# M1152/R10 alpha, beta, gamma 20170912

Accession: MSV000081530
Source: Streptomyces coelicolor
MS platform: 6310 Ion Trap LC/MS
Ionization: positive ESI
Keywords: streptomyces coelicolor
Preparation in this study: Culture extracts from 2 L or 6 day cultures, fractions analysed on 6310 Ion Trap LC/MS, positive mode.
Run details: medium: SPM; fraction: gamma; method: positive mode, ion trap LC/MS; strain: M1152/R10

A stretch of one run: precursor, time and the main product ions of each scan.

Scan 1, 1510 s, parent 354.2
114.8 6
128.6 7
141.5 8
142.4 8
171.2 13
189.0 8
210.5 15
211.5 100
213.5 5
216.9 9
239.6 7
250.9 6
257.5 10
257.6 7
279.0 7
286.6 8
294.9 11
296.9 8
308.0 6
308.8 10
319.9 17
321.1 6
321.9 86
323.0 18
323.9 8
333.8 11
335.1 27
337.9 8
340.6 6
342.4 26
343.6 5
344.2 6
350.0 7
351.0 17
352.0 61
353.9 11

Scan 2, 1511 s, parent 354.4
107.8 6
165.6 8
181.9 7
196.8 7
210.5 18
211.5 71
222.8 16
223.6 8
240.5 11
253.0 11
257.8 9
280.2 10
281.8 6
286.8 6
292.8 11
294.9 10
306.0 7
313.9 7
319.9 10
320.5 12
322.0 100
331.2 10
331.6 11
334.0 9
335.0 27
335.6 17
337.1 12
342.9 30
343.4 21
344.4 9
349.2 8
350.2 10
351.9 41
352.0 48
352.9 21
354.6 9

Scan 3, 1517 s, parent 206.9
104.8 8
117.6 37
119.8 12
122.9 26
136.8 84
137.8 16
139.5 40
143.9 35
148.6 15
149.8 47
151.6 42
164.6 11
175.6 100
176.6 74
177.6 46
186.4 16
204.2 93

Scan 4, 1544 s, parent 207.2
103.0 17
106.5 21
109.0 80
122.6 5
132.6 14
135.6 23
146.5 4
147.6 14
160.5 36
161.6 13
164.5 38
164.6 28
173.8 16
176.8 100
177.8 44
186.9 11
187.8 10
189.9 26
191.5 24
192.5 25
194.0 73
202.9 8
204.0 23

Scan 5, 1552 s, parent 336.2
164.6 14
164.8 11
178.5 6
180.6 13
192.4 3
193.6 50
250.8 3
297.8 4
313.9 4
314.9 39
315.9 100
317.0 14
317.9 4
319.1 7
332.1 7
333.1 7
334.0 5

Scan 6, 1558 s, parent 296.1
120.8 15
122.9 25
155.0 3
156.1 6
157.5 8
169.6 10
171.5 9
176.9 4
178.8 9
183.6 24
183.8 15
193.6 7
196.2 5
197.6 8
211.6 12
221.8 4
225.8 6
226.6 9
233.6 8
235.6 6
236.8 5
251.4 10
253.6 9
261.8 21
262.9 7
263.9 100
266.0 6
276.4 6
277.0 8
277.8 25
278.9 23
279.8 18
280.9 4
281.9 28
282.9 6
296.0 13

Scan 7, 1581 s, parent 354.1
141.8 5
164.8 9
178.6 14
180.5 4
193.5 6
210.6 4
211.4 31
220.8 6
240.4 7
259.4 7
262.8 7
281.9 5
292.8 4
295.0 12
306.8 5
309.0 7
318.8 6
319.6 5
320.1 6
322.0 47
323.0 7
333.1 12
333.2 8
333.9 7
334.5 5
335.0 5
341.2 6
342.0 26
342.2 19
347.4 6
348.5 5
349.1 25
349.9 37
351.0 100
352.0 28
353.8 5

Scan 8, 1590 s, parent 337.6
164.5 5
164.8 6
180.6 14
193.6 14
317.0 9
317.9 5
319.1 11
320.0 6
321.0 13
334.9 6
335.0 7
336.0 100

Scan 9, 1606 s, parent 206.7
108.9 6
109.9 26
117.4 8
121.6 17
122.8 68
136.8 9
138.6 35
148.6 74
150.8 13
152.5 32
158.6 32
163.6 44
164.5 20
175.6 17
176.5 100
177.6 45
186.6 9
192.4 9
193.0 14
194.9 39
202.0 30
203.1 36

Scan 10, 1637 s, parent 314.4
143.6 8
155.6 17
157.5 3
171.5 11
261.8 5
263.9 8
294.9 3
295.9 100
298.0 7

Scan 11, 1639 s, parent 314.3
143.6 8
155.6 19
156.5 3
171.5 15
261.8 8
263.8 6
279.9 3
294.9 5
295.0 7
296.0 100
298.0 5
312.1 3

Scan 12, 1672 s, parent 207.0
108.9 6
113.6 25
119.6 39
122.0 39
122.8 37
133.6 31
134.6 23
136.9 81
146.8 49
148.5 30
162.9 5
165.6 45
174.4 92
176.5 100
177.5 76
186.6 38
188.8 26
196.8 39
204.6 36

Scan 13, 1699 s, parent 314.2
143.5 9
155.5 19
156.6 5
157.6 4
171.5 13
183.6 3
261.8 9
263.8 6
277.6 3
282.6 3
294.8 4
294.9 4
295.9 100
296.0 97
297.9 10

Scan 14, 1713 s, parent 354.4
135.6 11
139.8 9
141.6 9
176.6 16
208.8 12
210.5 18
211.5 39
215.6 11
216.4 9
236.6 53
257.4 9
264.8 10
265.6 18
267.8 23
268.9 12
286.6 11
291.6 12
293.4 53
303.9 10
306.5 16
310.9 22
313.8 14
318.9 17
319.9 28
322.0 100
322.9 23
325.0 8
325.9 13
335.0 85
335.2 61
339.0 9
341.0 23
342.8 12
344.0 22
352.0 45
352.4 32

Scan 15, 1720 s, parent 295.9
120.9 27
140.9 8
148.8 24
155.9 10
156.6 32
157.6 22
158.5 26
164.6 19
171.1 20
183.5 48
192.6 22
201.5 25
209.5 29
211.6 28
213.6 18
217.8 12
220.8 12
221.8 8
224.9 14
225.5 35
226.5 32
228.2 10
236.6 26
248.6 20
250.8 26
261.8 67
262.5 25
263.9 65
275.9 26
277.0 31
277.8 100
277.9 96
280.8 18
281.9 15
293.9 66
295.9 85

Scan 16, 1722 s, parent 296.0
120.9 14
122.8 35
138.5 29
155.6 19
157.6 37
171.8 17
178.1 15
183.6 82
185.5 15
197.4 16
207.8 16
209.4 19
211.6 42
218.4 17
226.5 42
229.6 16
234.6 32
236.8 33
246.6 18
248.9 25
249.8 19
250.8 20
252.0 22
254.8 19
261.9 61
263.0 15
263.9 50
268.8 31
276.1 18
277.0 72
277.8 81
278.9 100
279.8 56
281.9 20
293.9 78
295.9 60

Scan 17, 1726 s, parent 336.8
108.8 8
123.8 7
132.8 8
164.6 15
165.0 11
176.6 11
177.2 8
178.6 22
179.8 12
180.6 95
193.5 100
206.5 8
218.5 12
239.6 8
242.8 7
245.6 14
248.4 7
256.1 7
268.9 6
276.8 23
278.8 15
290.1 7
294.8 8
296.0 6
298.9 6
301.2 8
308.1 12
314.8 5
316.9 91
318.0 26
319.1 66
321.0 6
323.1 8
330.6 8
334.9 44
336.8 6

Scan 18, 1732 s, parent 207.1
101.9 17
108.9 54
118.6 13
120.6 30
121.8 21
122.4 16
123.0 16
123.6 23
130.5 17
136.8 36
137.6 72
151.5 51
162.6 33
176.8 100
177.8 15
185.9 14
188.4 6
190.8 47
192.5 12
196.5 7

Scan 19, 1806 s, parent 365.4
177.1 16
187.5 14
198.8 12
220.6 16
222.8 22
233.9 23
242.6 100
243.8 17
246.5 19
262.8 11
266.8 12
274.9 10
277.0 9
278.5 19
280.9 25
281.9 27
286.9 12
291.5 21
293.0 25
305.0 17
306.9 44
308.1 19
309.0 22
317.8 11
318.8 19
322.0 58
322.2 36
323.1 29
332.8 10
343.9 17
346.1 41
347.1 73
348.1 18
348.9 23
362.2 13
363.1 37

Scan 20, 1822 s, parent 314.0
143.5 8
155.6 10
171.5 12
172.5 4
263.9 5
293.9 5
294.9 7
295.9 100
296.0 91
297.8 5
312.1 7

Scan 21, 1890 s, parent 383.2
206.6 6
224.6 4
266.8 35
266.9 27
280.9 12
308.8 3
327.0 100
379.0 5
379.9 7
381.0 5
383.2 6

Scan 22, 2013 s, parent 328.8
110.9 5
126.9 4
128.6 12
132.6 18
138.5 5
156.6 54
175.6 5
184.6 9
185.8 4
186.6 4
187.5 4
211.2 4
212.6 71
215.0 6
215.6 4
216.6 100
217.8 9
239.6 6
243.9 4
249.6 7
250.8 9
254.9 4
258.8 10
267.5 14
268.9 22
269.8 10
271.0 11
272.8 87
273.6 4
282.8 3
284.9 3
308.9 6
310.2 6
310.9 6
312.0 13
327.1 17

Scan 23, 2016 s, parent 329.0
122.8 6
128.6 16
131.1 6
132.8 18
138.6 6
150.8 7
155.6 6
156.5 60
156.6 54
184.6 16
189.9 7
212.6 75
213.8 9
216.6 100
217.6 15
220.6 6
222.6 7
232.0 9
258.8 11
267.1 6
268.8 21
268.9 32
270.0 5
271.0 21
272.5 28
272.8 92
273.8 7
276.1 5
279.2 8
280.8 8
295.8 6
297.8 6
309.1 6
310.6 11
311.8 10
327.1 44

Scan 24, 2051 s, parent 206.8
108.8 14
110.4 8
112.9 3
122.6 18
132.6 10
134.6 8
135.2 6
136.9 13
147.8 5
148.6 7
151.8 7
160.9 9
165.8 13
170.8 8
176.6 100
177.8 16
178.5 10
179.0 4
186.5 8
187.9 6
190.8 5

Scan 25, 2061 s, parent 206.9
106.9 4
108.6 35
110.8 8
117.0 14
119.9 4
121.9 4
122.6 37
123.6 13
134.6 14
136.8 24
137.8 12
143.5 9
150.1 14
151.6 24
151.8 25
164.0 12
175.1 20
175.6 12
176.6 100
177.6 19
178.6 14
188.5 19
203.5 11

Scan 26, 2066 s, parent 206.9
108.9 17
110.8 4
121.8 13
122.9 23
124.1 12
128.6 3
130.8 20
132.8 10
133.6 3
136.8 8
137.9 14
148.5 8
149.6 10
150.9 40
152.8 13
160.6 7
161.8 4
164.9 8
176.8 100
178.5 5
178.9 16
190.6 17
204.6 17
